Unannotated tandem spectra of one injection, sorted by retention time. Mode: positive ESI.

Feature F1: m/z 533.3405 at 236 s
Peak m/z, rel. int.
169.1128, 50
177.1086, 49
177.2116, 40
188.1020, 61
193.0409, 33
219.1246, 69
221.1366, 100
251.0249, 41
255.0883, 46
261.8957, 31
263.0155, 39
263.7914, 38
268.9244, 34
283.1648, 43
296.8852, 45
311.1819, 31
312.7419, 45
327.2004, 63
336.9705, 30
352.1691, 40
358.9762, 42
368.9826, 48
386.9756, 55
397.1660, 56
421.0013, 42
433.4669, 36
442.4977, 38
512.1524, 40
514.8508, 33
525.2842, 42

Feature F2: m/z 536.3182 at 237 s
Peak m/z, rel. int.
199.0968, 98
222.0968, 62
243.1240, 87
264.9525, 57
288.1496, 60
296.0404, 89
321.1185, 84
326.2063, 57
349.1743, 100
359.1776, 74
375.2045, 50
384.8572, 66
415.0045, 52
463.2359, 62
483.0983, 61
494.2202, 51
512.8907, 90
532.1782, 51

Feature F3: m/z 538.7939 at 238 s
Peak m/z, rel. int.
229.1617, 16
281.9929, 15
287.9783, 18
292.9869, 18
295.1037, 21
298.3448, 18
321.9705, 21
322.8409, 18
326.2065, 26
365.1348, 15
368.9099, 28
385.4382, 20
387.9009, 22
394.1042, 17
396.8156, 18
404.0227, 11
413.8922, 11
415.0309, 16
424.4753, 20
430.9442, 14
433.4721, 35
434.9172, 21
435.9999, 19
437.2892, 19
447.1329, 19
459.0390, 19
460.8864, 19
468.0560, 24
485.0087, 16
489.4909, 37
500.1350, 15
507.4996, 41
514.0410, 24
520.1192, 18
535.2795, 19
538.7936, 100

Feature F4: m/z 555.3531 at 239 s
Peak m/z, rel. int.
177.1085, 42
199.0873, 61
210.1229, 89
217.1326, 44
303.1342, 43
309.1901, 58
323.2267, 39
326.2230, 59
347.1501, 58
361.0333, 41
393.2226, 40
393.6725, 38
395.4807, 58
409.1734, 100
410.0418, 48
426.8747, 43
450.8517, 52
476.3063, 38
478.9081, 51
480.9825, 79
482.2568, 38
535.0453, 52
539.1674, 42

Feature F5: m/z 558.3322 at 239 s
Peak m/z, rel. int.
177.1103, 49
188.1046, 80
232.1245, 47
287.1489, 56
300.2061, 47
304.7442, 57
305.1643, 66
357.9607, 55
375.1899, 42
386.4765, 53
419.2150, 100
437.2660, 50
463.2355, 50
474.5139, 43
480.2186, 42
481.2730, 61
522.2213, 42

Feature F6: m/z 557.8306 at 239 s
Peak m/z, rel. int.
177.1092, 100
182.1224, 39
199.0933, 45
219.1258, 34
221.1380, 39
245.9770, 40
257.0809, 53
287.1472, 47
312.8967, 40
339.2092, 49
341.8312, 40
343.1856, 42
369.2447, 37
376.2039, 82
386.0425, 45
393.2124, 34
403.9470, 42
409.8166, 39
443.0636, 60
456.8371, 47
494.9468, 53
523.1835, 45
542.9972, 34

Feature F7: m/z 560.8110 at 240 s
Peak m/z, rel. int.
233.1290, 16
243.0909, 10
257.0797, 10
266.0332, 10
283.1160, 15
297.9586, 10
314.9068, 8
326.9940, 14
331.1767, 10
337.9538, 8
377.8937, 16
424.4712, 16
426.9600, 15
446.8030, 16
456.2052, 9
471.0538, 11
522.2845, 16
524.2642, 11
542.1423, 11
550.9694, 12
554.7568, 11
557.8013, 34
560.8109, 100

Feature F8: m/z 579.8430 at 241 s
Peak m/z, rel. int.
177.1101, 36
178.1175, 42
188.1075, 43
196.0888, 36
221.1404, 100
247.1426, 33
277.1118, 45
289.7155, 33
306.9024, 37
344.9323, 36
347.8227, 35
348.9815, 39
350.1701, 36
375.1975, 29
391.2050, 35
424.4745, 49
443.1625, 44
467.9598, 36
484.0672, 32
490.2934, 30
503.0576, 36
505.8208, 43
569.3140, 59

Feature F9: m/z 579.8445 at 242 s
Peak m/z, rel. int.
257.0912, 55
268.9624, 57
300.9436, 40
309.1933, 65
319.0061, 38
338.1083, 59
345.9563, 40
353.1282, 50
359.1947, 42
382.8780, 68
391.9041, 61
391.9515, 54
406.0735, 53
421.0918, 53
424.4804, 81
435.2099, 100
437.2428, 72
456.8727, 44
464.9153, 45
472.9287, 41
480.0431, 59
480.4802, 59
492.9674, 42
507.0555, 48
525.0945, 46
547.7783, 79
548.6135, 43
561.2752, 58
566.5064, 45

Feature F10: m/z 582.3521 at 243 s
Peak m/z, rel. int.
213.0144, 64
241.0874, 96
245.1725, 51
302.7914, 42
303.1497, 54
303.9513, 56
317.1970, 48
331.2165, 86
345.2430, 49
356.8929, 37
384.9022, 46
386.4759, 100
424.4817, 46
435.3713, 49
440.0313, 54
466.9845, 49
468.2739, 49
469.8789, 67
472.8574, 61
472.9989, 49
489.9260, 47
502.7430, 38
512.9127, 38
524.2704, 74
546.0732, 51
560.9540, 72
565.1295, 40
579.3253, 70
579.8049, 94
580.8458, 40

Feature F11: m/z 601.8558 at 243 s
Peak m/z, rel. int.
168.8556, 67
177.1080, 62
221.1427, 66
229.0824, 54
238.0443, 85
297.0792, 57
327.2008, 53
331.1928, 72
341.9453, 65
384.8311, 50
393.2167, 58
395.2319, 74
422.9512, 60
425.0289, 91
434.8841, 78
435.2168, 76
447.7424, 100
448.0587, 48
480.2474, 76
481.2468, 48
518.9146, 54
524.1758, 63
532.9680, 80
567.3642, 62
597.3367, 53

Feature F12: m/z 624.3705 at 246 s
Peak m/z, rel. int.
177.1093, 15
243.1223, 18
319.0565, 12
360.1521, 15
363.9038, 12
391.2034, 17
400.7811, 15
406.1104, 22
413.3863, 20
429.9221, 14
442.8452, 14
447.8712, 19
464.0069, 11
468.9462, 14
476.9654, 12
478.0222, 16
493.9595, 19
522.7649, 11
527.2920, 13
528.9213, 13
533.0075, 12
537.4589, 20
539.9953, 24
540.9982, 11
552.9780, 12
558.0407, 17
566.8260, 10
593.1771, 11
622.0258, 100

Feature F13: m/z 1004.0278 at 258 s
Peak m/z, rel. int.
233.1051, 9
342.0630, 13
442.7834, 7
470.1362, 8
478.2245, 9
509.2203, 9
598.9318, 8
644.3252, 8
680.7076, 15
697.3450, 12
699.9872, 11
704.7474, 7
729.0099, 6
738.6121, 8
761.0610, 5
774.7856, 7
804.7427, 5
810.9667, 9
811.2927, 5
819.7692, 9
822.9099, 7
826.8817, 5
853.9948, 7
869.7781, 6
874.7601, 6
875.1454, 8
899.1573, 5
900.0562, 6
914.8311, 5
922.0181, 14
923.0117, 9
931.0984, 9
943.9952, 100
944.9932, 20
953.7014, 9
989.2884, 5

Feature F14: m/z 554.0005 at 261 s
Peak m/z, rel. int.
219.1128, 89
223.1525, 67
299.0973, 74
361.0332, 72
363.0689, 69
370.8472, 75
393.0448, 100
435.0352, 68
454.8423, 67
479.2454, 96
505.2861, 75

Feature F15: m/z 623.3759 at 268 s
Peak m/z, rel. int.
237.0720, 61
242.8769, 45
275.1882, 60
306.7639, 63
341.2385, 26
356.8830, 85
357.0279, 40
358.9717, 79
364.9676, 68
365.1323, 49
366.9098, 58
367.8726, 51
371.2393, 94
381.4164, 64
391.1991, 35
395.9412, 43
407.0132, 59
412.9992, 34
425.0135, 74
432.7298, 53
437.2328, 38
447.1788, 33
453.8682, 33
477.9794, 28
486.0088, 35
495.2001, 72
496.8966, 65
500.9369, 28
505.0596, 35
505.2951, 49
508.9750, 69
548.0687, 39
549.0269, 100
553.0924, 46
570.4467, 68
612.3090, 42

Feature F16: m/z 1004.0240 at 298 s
Peak m/z, rel. int.
219.1792, 14
222.0572, 11
251.1249, 16
252.1207, 12
309.1314, 15
317.0054, 16
399.1795, 16
428.3913, 22
428.7277, 14
508.7587, 13
589.0714, 9
607.7269, 20
615.1960, 12
628.8822, 9
643.7957, 10
668.2864, 10
683.0669, 9
713.2090, 13
742.8054, 14
761.5005, 17
761.8963, 12
790.6242, 16
802.9746, 21
819.1533, 12
821.9142, 11
886.9755, 12
913.0154, 14
921.9905, 13
924.0157, 10
935.7463, 11
943.5514, 11
943.9874, 100
944.9871, 29
963.3397, 10
995.9313, 18
1000.9744, 16

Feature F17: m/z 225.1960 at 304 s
Peak m/z, rel. int.
225.0585, 4
225.1520, 19
225.1968, 100

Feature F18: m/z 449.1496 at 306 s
Peak m/z, rel. int.
197.0564, 6
227.0457, 11
260.9830, 4
262.1702, 6
269.8764, 7
289.0068, 5
297.0288, 8
317.0199, 4
317.2015, 5
322.8358, 4
331.1503, 7
336.0284, 4
337.0245, 100
337.0823, 7
338.0209, 13
339.0388, 5
348.8846, 6
353.2191, 8
387.0843, 4
393.0887, 29
394.0853, 6
412.0958, 5
447.3004, 6

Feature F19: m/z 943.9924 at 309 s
Peak m/z, rel. int.
255.0839, 8
293.1769, 6
386.9794, 6
424.4814, 10
424.9704, 8
438.0295, 7
458.7949, 7
461.1213, 4
480.4846, 8
491.0084, 5
495.8924, 5
504.7642, 4
569.8415, 7
582.9586, 4
594.6014, 4
605.1696, 6
610.2666, 6
637.8086, 4
670.1555, 6
674.3840, 7
700.8749, 4
712.6758, 6
742.7913, 8
743.7798, 5
752.8549, 4
775.6560, 4
790.9788, 6
794.9277, 6
797.1509, 6
817.0473, 6
870.2122, 6
902.0458, 12
902.9790, 6
910.0152, 4
927.0759, 5
943.9897, 100

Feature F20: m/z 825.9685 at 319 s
Peak m/z, rel. int.
211.1363, 7
232.0848, 8
265.1082, 6
283.1161, 4
338.9862, 14
376.9984, 6
414.8096, 6
425.1667, 6
447.8539, 8
448.9674, 8
468.8540, 4
515.1730, 7
561.0460, 6
573.1299, 9
576.8388, 7
585.0109, 5
592.0308, 5
612.7138, 7
618.6066, 5
620.0007, 8
633.1240, 5
661.3867, 5
680.4576, 4
683.0487, 4
697.0133, 5
698.9426, 4
702.8812, 4
704.8065, 4
717.9808, 6
725.1674, 7
735.1990, 7
784.1167, 11
806.3859, 5
822.0219, 13
823.0067, 7
825.9679, 100

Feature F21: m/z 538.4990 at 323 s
Peak m/z, rel. int.
220.1404, 10
233.1295, 16
237.1542, 14
279.1545, 25
287.0304, 13
305.1324, 10
325.2292, 9
338.9427, 12
355.0343, 14
357.0969, 10
358.9828, 14
361.1605, 11
362.1680, 12
368.1808, 13
377.7852, 13
389.2141, 13
393.1443, 11
400.2257, 16
402.3079, 14
409.1702, 12
410.1630, 13
413.9056, 14
421.1716, 17
432.9654, 17
434.9591, 13
436.7683, 10
442.4765, 15
446.8976, 12
453.9391, 13
479.2316, 12
481.1998, 100
482.2041, 17
482.9044, 14
502.1918, 10
520.9546, 8
523.0227, 11

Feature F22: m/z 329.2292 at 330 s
Peak m/z, rel. int.
184.8343, 5
202.1154, 9
231.0971, 20
255.0503, 5
281.0479, 10
291.0230, 11
291.1183, 14
295.1938, 11
313.2033, 11
325.9532, 4
327.2002, 5
329.2306, 100

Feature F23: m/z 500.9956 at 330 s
Peak m/z, rel. int.
239.1588, 9
244.9512, 9
256.9469, 11
285.8994, 6
304.0768, 7
306.9591, 6
312.9640, 10
323.1161, 8
328.9075, 5
330.9438, 9
335.3534, 7
354.8230, 7
378.0093, 4
388.9925, 8
390.2195, 9
397.0728, 7
397.2028, 7
418.8470, 10
453.9355, 6
463.1154, 6
485.2870, 6
489.1988, 5
497.8313, 7
498.3793, 4
499.2536, 100

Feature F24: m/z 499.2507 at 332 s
Peak m/z, rel. int.
191.1395, 6
235.1456, 9
243.9954, 8
245.1179, 5
271.1988, 4
293.0164, 12
323.2273, 7
323.8828, 6
342.9285, 9
371.8625, 3
420.8468, 2
425.7699, 7
427.1629, 6
434.0217, 6
449.9912, 4
455.1773, 5
467.3111, 7
499.2520, 100

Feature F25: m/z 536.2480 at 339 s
Peak m/z, rel. int.
201.1585, 11
214.1532, 17
236.1459, 38
255.0141, 16
263.1112, 10
269.0268, 12
285.1250, 8
296.1677, 9
297.1758, 11
298.9359, 9
304.9816, 9
305.2154, 13
314.7367, 7
315.2159, 8
333.2747, 10
337.0969, 7
351.2071, 12
356.1767, 23
359.2515, 8
360.9647, 9
367.8614, 10
394.9827, 8
399.0987, 8
414.1703, 14
416.2050, 60
417.2020, 34
437.1999, 11
451.4803, 10
476.2268, 65
477.2276, 31
478.2474, 12
479.1792, 10
511.0584, 11
533.0338, 10
534.3275, 8
536.2422, 100

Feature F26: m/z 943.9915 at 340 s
Peak m/z, rel. int.
175.0364, 8
225.1191, 7
225.1434, 7
327.2679, 5
341.2435, 7
347.2538, 7
378.9231, 10
384.9972, 10
406.8896, 4
421.8759, 8
424.4938, 12
455.0621, 6
486.9191, 5
505.0496, 6
583.1705, 7
596.7339, 4
604.1683, 4
616.9858, 9
620.4078, 6
622.0532, 5
651.0487, 5
658.7702, 6
664.5568, 8
704.0915, 6
718.9677, 8
744.0421, 6
750.5402, 4
753.8366, 5
764.1327, 5
794.1568, 6
798.9077, 6
800.9768, 5
809.8545, 5
815.2531, 4
871.2707, 7
944.0002, 100

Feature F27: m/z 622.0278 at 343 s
Peak m/z, rel. int.
199.1112, 8
203.1572, 9
209.1216, 8
211.1364, 6
232.0259, 11
245.1639, 14
246.1632, 15
248.9423, 8
259.0136, 9
263.1644, 8
281.1188, 10
290.9901, 9
324.2246, 7
365.1560, 9
366.8913, 13
408.4945, 9
409.1740, 18
411.1362, 10
434.9757, 11
444.8411, 6
453.8696, 11
456.2183, 7
461.1063, 7
466.8109, 10
474.0406, 7
483.1043, 9
483.9385, 6
503.0245, 15
506.7809, 9
506.9901, 9
528.8550, 7
542.9863, 8
561.2354, 12
586.1968, 6
599.9828, 7
622.0265, 100

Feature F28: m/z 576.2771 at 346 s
Peak m/z, rel. int.
231.0064, 14
240.0624, 10
270.8625, 17
296.0721, 10
311.1328, 16
314.2155, 11
319.1389, 10
322.8860, 9
342.7835, 14
344.8633, 9
382.9463, 13
396.2077, 30
397.2843, 7
410.1798, 11
414.3381, 11
416.9202, 8
420.6897, 11
421.8239, 7
424.6702, 11
425.7825, 9
430.8826, 7
454.1739, 8
456.2350, 25
457.0952, 14
457.2368, 17
482.1459, 12
498.0118, 17
516.2520, 100
517.2521, 13
517.3224, 7
517.9306, 5
521.0913, 7
523.3145, 12
532.9786, 6
537.0626, 9
576.2712, 13

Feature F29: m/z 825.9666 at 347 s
Peak m/z, rel. int.
207.0530, 14
229.0213, 13
256.0177, 8
276.9234, 11
288.9153, 13
296.0532, 12
297.9774, 11
351.9246, 11
366.9932, 10
384.9628, 11
392.1115, 9
437.1840, 8
438.2197, 13
441.0529, 16
467.0514, 9
469.9360, 12
490.1781, 8
520.6797, 7
546.8107, 10
551.9870, 13
565.7369, 9
599.8806, 13
605.7277, 10
614.9679, 8
632.0775, 11
649.2422, 11
667.0361, 8
693.9940, 11
711.0563, 12
718.0126, 12
730.1632, 13
783.9150, 9
786.3959, 7
822.0084, 18
822.1337, 11
825.9758, 100

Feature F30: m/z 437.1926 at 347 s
Peak m/z, rel. int.
185.8888, 13
221.0398, 9
233.9647, 12
239.1790, 10
246.9751, 10
248.9548, 6
259.0601, 14
266.9667, 11
284.8657, 11
291.1201, 10
304.9875, 7
311.2886, 17
332.2321, 8
333.0544, 11
362.1570, 9
368.0291, 9
380.9018, 8
402.8595, 12
437.1968, 100

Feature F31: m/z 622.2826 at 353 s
Peak m/z, rel. int.
170.0964, 5
223.1500, 5
228.0524, 5
240.1726, 20
245.1533, 5
258.1872, 6
262.1554, 12
263.9967, 6
292.9991, 10
295.1616, 5
317.0717, 6
318.2111, 7
337.0041, 7
339.2237, 5
353.9524, 6
363.1752, 6
379.1180, 7
382.1978, 8
437.2068, 5
442.2105, 10
444.2191, 5
448.0444, 6
461.0414, 7
462.7642, 7
486.8063, 5
502.2435, 46
503.2517, 9
504.2421, 8
505.2044, 7
539.9947, 8
562.2656, 55
563.2717, 25
564.2713, 6
595.2614, 7
619.3872, 10
622.2783, 100

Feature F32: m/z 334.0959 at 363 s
Peak m/z, rel. int.
177.1284, 9
183.0688, 10
233.1931, 18
241.0391, 16
249.0458, 94
260.1101, 10
267.0533, 75
267.0890, 7
268.0545, 11
270.2739, 13
271.2770, 10
276.1002, 10
283.0274, 19
285.0646, 100
286.0731, 14
327.0493, 8
327.0885, 8
332.2855, 14
334.0926, 15

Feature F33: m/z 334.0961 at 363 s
Peak m/z, rel. int.
177.1264, 22
223.0254, 32
233.1921, 64
241.0385, 16
249.0464, 59
250.0475, 17
251.0364, 14
252.0886, 32
267.0554, 94
268.0698, 27
270.1214, 24
272.0482, 20
283.0247, 23
285.0674, 100
301.0377, 12
301.0959, 28
303.1812, 21
308.0789, 27
309.1378, 16
321.0599, 21
327.0468, 19
328.0615, 10
329.0958, 10
332.2882, 12

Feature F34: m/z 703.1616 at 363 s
Peak m/z, rel. int.
266.1940, 9
285.0714, 3
389.0458, 45
390.0517, 8
391.0429, 16
407.0554, 100
408.0609, 15
409.0558, 27
410.0550, 7

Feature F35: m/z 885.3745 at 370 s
Peak m/z, rel. int.
236.0715, 12
256.2085, 9
285.0821, 8
285.1233, 10
295.0662, 14
324.2067, 11
337.1000, 9
350.2213, 8
356.2005, 9
358.2053, 7
382.1888, 9
384.2209, 10
385.2329, 8
435.9479, 9
457.8566, 9
462.2433, 7
556.6724, 12
605.4554, 9
614.0996, 14
618.9821, 12
659.4193, 7
705.1785, 9
733.0878, 7
778.6023, 14
779.7123, 7
825.0657, 7
825.3338, 53
826.3450, 12
827.3710, 11
833.2454, 9
835.6570, 9
849.0087, 9
865.2574, 16
869.3247, 10
883.3671, 7
885.3632, 100

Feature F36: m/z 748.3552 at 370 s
Peak m/z, rel. int.
174.0521, 16
190.1755, 12
237.1121, 10
250.8008, 14
253.0229, 18
255.1287, 11
289.1948, 14
312.7521, 12
339.1860, 11
344.9854, 12
364.1227, 13
374.7405, 11
402.2631, 12
474.6894, 12
478.2360, 12
519.0217, 11
561.2958, 11
563.9998, 12
590.9498, 13
614.5270, 15
623.1003, 14
628.3125, 29
629.3073, 13
646.3016, 15
661.0103, 11
666.9959, 11
678.9954, 11
682.0084, 13
688.3275, 49
689.3353, 15
707.4327, 11
712.0204, 12
712.5768, 13
739.3091, 10
745.3011, 11
748.3578, 100

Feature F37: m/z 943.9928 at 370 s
Peak m/z, rel. int.
302.9272, 13
307.9489, 14
349.0118, 9
371.0091, 11
433.4840, 22
445.2221, 10
469.8464, 10
532.0033, 10
542.2388, 14
557.0253, 12
578.0110, 10
578.0839, 12
582.2408, 10
605.0791, 11
613.1601, 11
615.8775, 17
635.8489, 14
678.4366, 12
681.6794, 9
720.6478, 12
730.7936, 17
735.2009, 12
781.1606, 10
787.1778, 15
789.9001, 9
825.2239, 9
825.8898, 11
854.9493, 9
882.2291, 14
886.3870, 14
887.1460, 10
928.4861, 12
929.9623, 17
940.9536, 13
941.6705, 9
943.9880, 100

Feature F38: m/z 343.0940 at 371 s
Peak m/z, rel. int.
166.9836, 5
167.9907, 4
195.1371, 8
201.0436, 15
228.0332, 8
234.0116, 7
235.0217, 5
235.9931, 5
261.0110, 100
262.0168, 13
263.0147, 7
270.9743, 4
321.1934, 4
325.0922, 4
341.0734, 5
341.2434, 6

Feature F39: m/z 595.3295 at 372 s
Peak m/z, rel. int.
223.0270, 6
228.0956, 7
241.7521, 3
242.1856, 10
280.0894, 9
298.1190, 8
316.0663, 5
317.1435, 39
323.1567, 12
335.1532, 98
336.1589, 12
338.0216, 5
353.1197, 4
353.1646, 100
354.1632, 15
355.0440, 3
355.1726, 11
357.0094, 8
363.2237, 5
369.0208, 6
375.2195, 5
377.1614, 3
391.7899, 5
393.2042, 9
414.1910, 3
417.2021, 7
419.2921, 4
449.0857, 9
461.0489, 7
461.0868, 6
497.0995, 5
499.2024, 5
508.7134, 10
522.1069, 8
540.2791, 7
595.3208, 14

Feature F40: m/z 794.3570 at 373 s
Peak m/z, rel. int.
196.1204, 6
223.1047, 4
241.0758, 4
276.0894, 3
292.2092, 4
292.2619, 3
293.2124, 3
308.2005, 4
310.2135, 4
352.2258, 5
437.1962, 3
481.0844, 3
494.2375, 3
497.2659, 3
519.0996, 4
536.1494, 3
537.0747, 3
547.1541, 3
547.9171, 4
558.0679, 4
582.8737, 4
620.0414, 3
623.1796, 3
646.6332, 5
674.3159, 11
675.3209, 6
715.9862, 4
727.7928, 5
734.3303, 25
735.3403, 19
744.8739, 3
752.8590, 4
753.2540, 3
755.8817, 3
757.0322, 3
794.3528, 100

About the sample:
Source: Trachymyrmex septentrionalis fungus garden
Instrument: maXis
Sample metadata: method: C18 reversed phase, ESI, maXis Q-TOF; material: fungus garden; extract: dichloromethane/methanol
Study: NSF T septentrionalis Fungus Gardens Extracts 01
